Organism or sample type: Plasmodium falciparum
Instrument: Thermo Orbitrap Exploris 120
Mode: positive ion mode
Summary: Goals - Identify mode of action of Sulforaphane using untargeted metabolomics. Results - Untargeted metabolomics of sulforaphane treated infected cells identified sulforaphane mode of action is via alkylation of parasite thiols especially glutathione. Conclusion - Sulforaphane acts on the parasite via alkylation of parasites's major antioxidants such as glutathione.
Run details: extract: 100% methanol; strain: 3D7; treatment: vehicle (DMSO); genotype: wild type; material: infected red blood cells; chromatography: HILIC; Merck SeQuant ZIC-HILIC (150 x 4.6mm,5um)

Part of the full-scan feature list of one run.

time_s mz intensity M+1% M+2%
677 184.116 3.2e5 - -
677 352.065 3.1e5 - -
677 672.181 3.0e5 - -
678 86.096 2.6e6 - -
678 184.083 1.5e6 - -
678 455.254 1.4e6 - -
678 435.146 9.8e5 - -
678 415.230 6.7e5 - -
678 472.162 6.3e5 - -
678 480.261 5.5e5 - -
678 811.668 2.7e5 - -
678 613.182 2.7e5 - -
678 157.074 2.5e5 - -
678 476.143 2.3e5 - -
679 75.502 2.6e6 - -
679 335.064 1.6e6 12 -
679 264.048 1.1e6 - -
679 342.133 5.9e5 - -
679 359.149 5.0e5 - -
679 264.055 4.9e5 - -
679 759.573 4.5e5 - -
679 378.146 4.3e5 - -
679 614.139 3.6e5 - -
679 291.093 3.1e5 - -
679 810.601 2.7e5 - -
679 83.060 2.7e5 - -
679 775.605 2.5e5 - -
679 413.162 1.0e6 - -
679 213.094 4.8e5 - -
679 340.028 4.2e5 - -
679 292.061 3.8e5 - -
679 704.579 3.8e5 - -
679 350.149 3.6e5 - -
679 334.054 3.0e5 - -
679 285.047 2.9e5 - -
679 278.123 2.4e5 - -
680 263.050 1.5e6 - -
680 110.071 1.4e6 - -
680 263.054 1.4e6 - -
680 519.114 1.2e6 20 -
